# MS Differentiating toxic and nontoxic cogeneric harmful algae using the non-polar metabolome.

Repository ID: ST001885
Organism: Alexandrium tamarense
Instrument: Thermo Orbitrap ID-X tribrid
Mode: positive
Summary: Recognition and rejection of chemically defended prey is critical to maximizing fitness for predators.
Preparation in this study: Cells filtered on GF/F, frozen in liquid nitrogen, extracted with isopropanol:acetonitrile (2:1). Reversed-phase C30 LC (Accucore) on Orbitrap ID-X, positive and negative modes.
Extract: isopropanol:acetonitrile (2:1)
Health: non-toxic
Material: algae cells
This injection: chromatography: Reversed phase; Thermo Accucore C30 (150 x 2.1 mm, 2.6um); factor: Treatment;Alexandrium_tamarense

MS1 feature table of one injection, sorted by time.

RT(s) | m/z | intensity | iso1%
398 | 493.408 | 4.2e5 | -
398 | 573.485 | 3.8e5 | -
398 | 971.695 | 1.7e6 | 76
398 | 551.504 | 7.9e5 | 37
398 | 750.559 | 7.8e5 | -
398 | 596.561 | 5.1e5 | 33
398 | 1022.802 | 4.0e5 | 98
398 | 993.750 | 3.6e5 | 58
398 | 883.643 | 3.3e5 | 48
399 | 994.771 | 2.5e6 | 68
399 | 1369.821 | 1.7e6 | 70
399 | 1386.848 | 1.5e6 | 74
399 | 1062.833 | 1.1e6 | 77
399 | 1403.875 | 6.1e5 | 120
399 | 1147.909 | 5.0e5 | 75
399 | 1404.376 | 4.6e5 | 158
399 | 992.755 | 1.6e6 | 61
399 | 1142.953 | 1.1e6 | 93
399 | 886.713 | 1.1e6 | 56
399 | 1250.917 | 1.0e6 | 83
399 | 1054.721 | 8.4e5 | 79
399 | 1200.901 | 7.8e5 | 82
399 | 1168.802 | 7.6e5 | 71
399 | 1076.849 | 6.9e5 | 68
399 | 1092.771 | 6.7e5 | 81
399 | 688.609 | 6.5e5 | 42
399 | 822.682 | 4.6e5 | 62
399 | 862.656 | 4.2e5 | 51
399 | 826.671 | 3.4e5 | 32
400 | 1582.138 | 3.3e6 | 103
400 | 798.640 | 2.0e6 | 59
400 | 878.687 | 1.9e6 | 55
400 | 800.604 | 1.7e6 | 47
400 | 967.616 | 9.3e5 | 79
400 | 1144.802 | 7.9e5 | 86
400 | 898.713 | 6.9e5 | 65
400 | 854.687 | 6.5e5 | 63
400 | 772.572 | 4.8e5 | -
400 | 903.563 | 4.4e5 | 59
400 | 1024.760 | 4.2e5 | 76
